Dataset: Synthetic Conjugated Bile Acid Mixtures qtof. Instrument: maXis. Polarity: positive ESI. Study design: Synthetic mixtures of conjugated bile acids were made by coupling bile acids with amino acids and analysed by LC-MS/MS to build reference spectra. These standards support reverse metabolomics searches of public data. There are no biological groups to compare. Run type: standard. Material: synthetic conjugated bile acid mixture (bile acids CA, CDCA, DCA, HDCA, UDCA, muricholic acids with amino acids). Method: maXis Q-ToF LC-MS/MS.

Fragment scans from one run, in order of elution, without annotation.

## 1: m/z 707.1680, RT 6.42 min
mz = [88.065, 123.040, 167.052, 173.142, 175.150, 185.128, 213.165, 221.190, 225.163, 237.169, 293.146, 300.168, 319.230, 337.254, 357.069, 373.109, 381.317, 383.295, 383.330, 391.312, 401.309, 403.183, 507.384, 534.319, 602.011, 625.335, 674.204, 707.168];
relInt = [17, 25, 17, 18, 27, 16, 15, 16, 14, 21, 16, 15, 15, 32, 38, 16, 33, 43, 17, 16, 30, 16, 16, 25, 14, 14, 14, 1000];

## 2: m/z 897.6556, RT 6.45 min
mz = [321.260, 335.237, 337.256, 339.268, 406.313, 469.345, 471.360, 472.372, 490.374, 789.599, 807.604, 808.601, 809.609, 825.616, 826.614, 827.614, 843.621, 844.626, 845.631, 846.530, 861.632, 862.639, 863.647, 864.540, 879.648, 880.640, 881.638, 897.653];
relInt = [69, 90, 501, 142, 97, 283, 216, 73, 95, 74, 1000, 416, 84, 711, 383, 120, 570, 355, 99, 96, 381, 259, 82, 87, 396, 157, 73, 292];

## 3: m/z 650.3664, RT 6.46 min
mz = [105.072, 113.056, 161.132, 165.007, 178.988, 188.073, 200.954, 201.181, 213.164, 232.059, 253.139, 256.213, 279.089, 285.014, 293.134, 361.111, 395.262, 396.267, 402.276, 430.088, 436.288, 436.798, 483.812, 542.325, 559.607, 560.337, 561.339, 650.373];
relInt = [71, 48, 77, 46, 48, 42, 42, 42, 50, 89, 42, 44, 46, 46, 42, 48, 58, 64, 45, 45, 49, 45, 45, 95, 54, 1000, 504, 150];

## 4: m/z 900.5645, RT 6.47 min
mz = [335.242, 336.243, 337.255, 338.255, 353.251, 355.266, 457.261, 458.276, 469.344, 792.501, 807.600, 808.598, 810.510, 811.527, 812.521, 825.604, 826.611, 828.520, 829.520, 843.631, 846.528, 847.551, 848.524, 861.635, 864.558, 879.646, 880.654, 897.656];
relInt = [316, 202, 1000, 301, 756, 261, 173, 179, 273, 212, 409, 238, 528, 159, 169, 214, 332, 428, 299, 244, 670, 185, 200, 228, 189, 379, 275, 399];

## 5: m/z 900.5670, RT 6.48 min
mz = [319.244, 335.239, 337.254, 338.261, 353.247, 355.267, 458.277, 792.490, 793.502, 794.513, 809.620, 810.509, 811.523, 812.517, 813.522, 814.525, 825.632, 826.613, 828.512, 829.518, 830.538, 843.617, 844.619, 846.537, 847.525, 848.534, 866.550, 880.639];
relInt = [154, 339, 1000, 428, 318, 288, 326, 109, 125, 138, 118, 257, 125, 195, 109, 118, 153, 209, 146, 197, 157, 262, 118, 143, 138, 130, 117, 107];

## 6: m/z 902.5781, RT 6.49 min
mz = [227.146, 295.210, 319.244, 320.248, 335.240, 337.255, 338.259, 339.266, 353.251, 355.266, 356.270, 440.265, 456.257, 458.273, 459.277, 460.279, 476.283, 794.519, 795.519, 812.524, 813.529, 814.531, 830.533, 831.542, 848.546, 849.549, 866.555, 884.566];
relInt = [36, 63, 144, 34, 104, 1000, 243, 56, 37, 405, 102, 49, 34, 332, 107, 36, 61, 200, 113, 209, 116, 38, 118, 61, 83, 47, 40, 42];

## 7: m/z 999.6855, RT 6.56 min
mz = [84.079, 85.083, 241.192, 337.257, 420.322, 483.360, 484.359, 557.342, 819.606, 820.611, 821.622, 837.627, 838.616, 855.627, 856.622, 873.607, 891.649, 909.642, 910.650, 927.643, 928.648, 946.533, 947.545, 948.535, 963.658, 964.641, 981.666, 999.689];
relInt = [127, 108, 112, 314, 149, 476, 288, 157, 1000, 249, 157, 241, 308, 380, 169, 143, 202, 159, 153, 125, 131, 476, 110, 196, 190, 129, 139, 282];

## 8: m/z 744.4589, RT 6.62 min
mz = [227.146, 295.212, 319.246, 320.246, 335.243, 337.256, 338.259, 339.268, 355.266, 495.287, 495.791, 653.328, 663.412, 663.914, 664.415, 664.914, 665.426, 672.416, 672.918, 673.418, 673.923, 681.423, 681.920, 682.424, 690.425, 690.931, 691.427, 699.932];
relInt = [73, 78, 243, 96, 168, 1000, 308, 101, 171, 109, 100, 191, 656, 778, 443, 180, 83, 382, 356, 152, 116, 259, 154, 96, 143, 130, 122, 90];

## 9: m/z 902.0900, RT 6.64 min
mz = [227.145, 227.181, 295.210, 319.246, 335.240, 336.241, 337.255, 338.258, 339.267, 355.265, 356.266, 357.271, 456.255, 458.275, 459.273, 477.284, 663.425, 663.914, 794.521, 795.517, 812.529, 813.527, 830.538, 831.527, 831.558, 848.547, 849.551, 866.565];
relInt = [42, 44, 55, 179, 68, 61, 1000, 260, 53, 287, 60, 46, 31, 250, 50, 35, 57, 72, 116, 66, 203, 95, 65, 37, 40, 62, 36, 62];

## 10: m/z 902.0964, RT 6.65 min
mz = [187.145, 215.181, 227.147, 295.209, 319.244, 335.237, 337.257, 338.259, 339.269, 355.265, 356.271, 458.273, 459.274, 476.285, 663.910, 794.508, 795.524, 811.532, 812.520, 813.532, 814.528, 830.542, 831.546, 848.543, 849.548, 850.558, 866.560, 868.567];
relInt = [47, 69, 81, 113, 228, 107, 1000, 288, 123, 405, 79, 235, 75, 66, 49, 200, 78, 81, 169, 172, 73, 115, 81, 67, 95, 51, 74, 47];

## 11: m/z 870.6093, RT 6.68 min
mz = [90.053, 170.133, 172.039, 213.162, 217.087, 249.188, 309.256, 316.193, 319.242, 330.209, 337.256, 339.268, 355.272, 356.267, 374.269, 411.348, 426.302, 427.307, 428.338, 444.315, 462.325, 526.263, 726.969, 780.555, 781.589, 798.560, 800.549, 816.564];
relInt = [39, 44, 39, 111, 46, 41, 42, 40, 90, 42, 301, 40, 83, 71, 42, 39, 1000, 453, 46, 187, 42, 41, 51, 83, 41, 48, 63, 50];

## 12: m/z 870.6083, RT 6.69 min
mz = [132.989, 135.125, 169.089, 199.149, 201.169, 211.157, 216.925, 283.258, 319.240, 320.255, 321.262, 337.256, 338.255, 355.265, 364.319, 373.294, 408.303, 426.300, 427.308, 428.307, 444.320, 446.315, 449.255, 462.322, 469.262, 780.557, 799.576, 857.452];
relInt = [58, 52, 63, 85, 86, 100, 51, 51, 103, 65, 65, 402, 208, 149, 55, 55, 62, 1000, 275, 98, 117, 69, 54, 55, 63, 143, 75, 52];

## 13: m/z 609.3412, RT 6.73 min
mz = [81.027, 85.060, 89.058, 123.040, 152.118, 200.958, 217.115, 236.233, 237.137, 241.203, 251.131, 277.224, 283.266, 320.874, 325.159, 336.942, 340.374, 349.239, 350.197, 383.344, 433.299, 461.257, 509.335, 528.365, 606.263, 606.442, 607.320, 609.345];
relInt = [69, 87, 67, 182, 95, 93, 90, 69, 77, 87, 98, 90, 75, 69, 129, 77, 72, 77, 72, 72, 67, 85, 82, 116, 69, 85, 113, 1000];

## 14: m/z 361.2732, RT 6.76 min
mz = [90.974, 96.993, 110.102, 111.044, 137.043, 149.060, 161.082, 184.895, 201.092, 202.094, 203.070, 206.128, 217.049, 219.100, 219.175, 220.100, 238.145, 239.031, 244.079, 248.137, 274.122, 285.153, 293.250, 305.145, 313.217, 317.103, 359.374, 361.272];
relInt = [86, 35, 24, 24, 23, 21, 31, 46, 1000, 140, 24, 33, 37, 62, 22, 28, 29, 21, 29, 25, 29, 24, 34, 28, 32, 22, 26, 430];

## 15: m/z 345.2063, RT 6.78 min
mz = [95.084, 106.081, 141.938, 161.022, 162.024, 163.038, 163.082, 171.013, 179.038, 189.090, 201.092, 202.096, 207.177, 215.032, 217.087, 218.091, 219.102, 219.181, 220.104, 231.069, 233.076, 254.247, 264.275, 273.171, 275.161, 307.196, 325.244, 345.205];
relInt = [38, 52, 43, 1000, 112, 95, 34, 40, 34, 37, 883, 107, 66, 35, 58, 32, 244, 43, 46, 268, 39, 38, 33, 35, 51, 34, 34, 507];

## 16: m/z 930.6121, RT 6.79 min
mz = [123.041, 150.060, 227.146, 319.247, 337.257, 338.258, 339.261, 355.266, 373.287, 438.309, 486.307, 487.311, 488.308, 489.308, 504.317, 505.321, 600.331, 819.624, 837.605, 840.555, 841.536, 858.556, 873.635, 876.558, 892.649, 894.570, 926.575, 927.579];
relInt = [50, 178, 47, 64, 383, 74, 47, 147, 70, 55, 1000, 329, 121, 48, 77, 74, 58, 47, 61, 88, 65, 88, 59, 47, 50, 52, 97, 88];

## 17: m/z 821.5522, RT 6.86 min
mz = [108.090, 109.106, 121.105, 147.077, 147.116, 181.090, 184.074, 209.193, 210.144, 238.125, 240.103, 269.145, 333.230, 344.771, 355.259, 361.280, 381.205, 389.186, 409.240, 420.809, 421.217, 429.165, 446.714, 486.116, 550.322, 685.005, 745.541, 821.550];
relInt = [20, 17, 17, 25, 19, 17, 40, 21, 19, 17, 18, 26, 17, 19, 46, 17, 27, 24, 17, 22, 17, 22, 20, 26, 20, 20, 20, 1000];

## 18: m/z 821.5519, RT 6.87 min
mz = [97.099, 135.121, 164.905, 167.028, 195.062, 200.950, 255.178, 266.184, 305.147, 351.179, 355.262, 357.284, 367.670, 374.279, 410.995, 413.269, 414.270, 427.242, 431.272, 432.272, 434.311, 435.310, 518.385, 654.257, 738.879, 772.445, 792.756, 821.552];
relInt = [11, 16, 13, 12, 13, 14, 11, 11, 14, 14, 13, 15, 13, 15, 13, 32, 12, 26, 35, 17, 12, 17, 12, 13, 15, 12, 13, 1000];

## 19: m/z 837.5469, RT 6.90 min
mz = [289.183, 310.281, 357.245, 358.241, 371.256, 375.252, 385.273, 386.278, 387.289, 401.267, 403.283, 404.292, 405.289, 406.293, 413.270, 414.269, 421.307, 429.260, 431.278, 432.285, 447.273, 449.294, 749.569, 750.571, 751.573, 752.582, 793.549, 837.555];
relInt = [56, 18, 70, 18, 23, 18, 277, 68, 60, 25, 162, 33, 24, 16, 303, 71, 27, 21, 383, 78, 23, 31, 1000, 494, 148, 26, 18, 32];

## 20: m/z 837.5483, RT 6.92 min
mz = [289.181, 290.181, 353.250, 357.243, 371.259, 385.274, 386.281, 387.289, 388.290, 403.282, 404.287, 405.290, 413.268, 414.272, 415.274, 421.296, 431.278, 432.281, 447.279, 449.291, 450.288, 749.567, 750.572, 751.575, 752.585, 793.550, 794.566, 837.549];
relInt = [26, 11, 12, 37, 33, 236, 83, 57, 28, 147, 54, 13, 298, 33, 16, 17, 339, 115, 12, 20, 13, 1000, 447, 127, 22, 20, 17, 22];

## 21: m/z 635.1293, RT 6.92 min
mz = [149.134, 176.066, 194.097, 202.902, 219.096, 225.096, 226.877, 237.115, 267.081, 277.180, 281.053, 283.268, 299.078, 301.060, 321.250, 347.086, 357.143, 364.262, 421.227, 519.166, 529.364, 559.344, 568.978, 574.411, 631.541, 633.164, 633.467, 635.128];
relInt = [67, 67, 62, 67, 84, 62, 64, 67, 67, 93, 67, 78, 62, 71, 62, 76, 96, 91, 67, 73, 73, 62, 76, 71, 62, 133, 69, 1000];

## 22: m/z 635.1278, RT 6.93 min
mz = [109.103, 115.074, 158.964, 167.065, 181.083, 184.892, 186.891, 213.039, 237.081, 237.112, 263.171, 292.118, 317.247, 353.175, 357.070, 409.215, 447.272, 461.310, 485.376, 503.082, 519.054, 546.264, 559.382, 575.450, 632.169, 633.179, 633.457, 635.128];
relInt = [59, 56, 76, 50, 50, 95, 50, 58, 50, 65, 54, 58, 50, 50, 63, 54, 52, 58, 63, 50, 61, 50, 80, 50, 244, 212, 199, 1000];

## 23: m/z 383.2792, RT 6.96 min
mz = [93.069, 95.086, 105.068, 107.084, 114.092, 116.073, 119.083, 121.063, 123.047, 127.121, 137.054, 159.107, 161.138, 184.891, 187.064, 191.177, 193.087, 209.077, 211.093, 213.176, 239.176, 253.197, 265.199, 322.144, 350.136, 365.325, 366.314, 383.279];
relInt = [55, 151, 62, 62, 58, 58, 80, 58, 55, 58, 80, 64, 117, 64, 80, 67, 98, 146, 67, 75, 75, 106, 58, 55, 73, 82, 69, 1000];

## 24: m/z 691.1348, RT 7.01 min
mz = [107.966, 123.036, 191.900, 199.153, 206.045, 208.887, 209.118, 236.162, 284.345, 285.019, 299.055, 319.019, 351.169, 353.192, 357.149, 372.085, 385.193, 395.268, 417.296, 421.017, 461.059, 500.389, 650.087, 653.964, 657.417, 687.437, 689.493, 691.138];
relInt = [30, 29, 31, 31, 28, 56, 32, 31, 42, 31, 35, 31, 32, 33, 67, 27, 27, 56, 38, 32, 28, 38, 27, 29, 32, 27, 28, 1000];
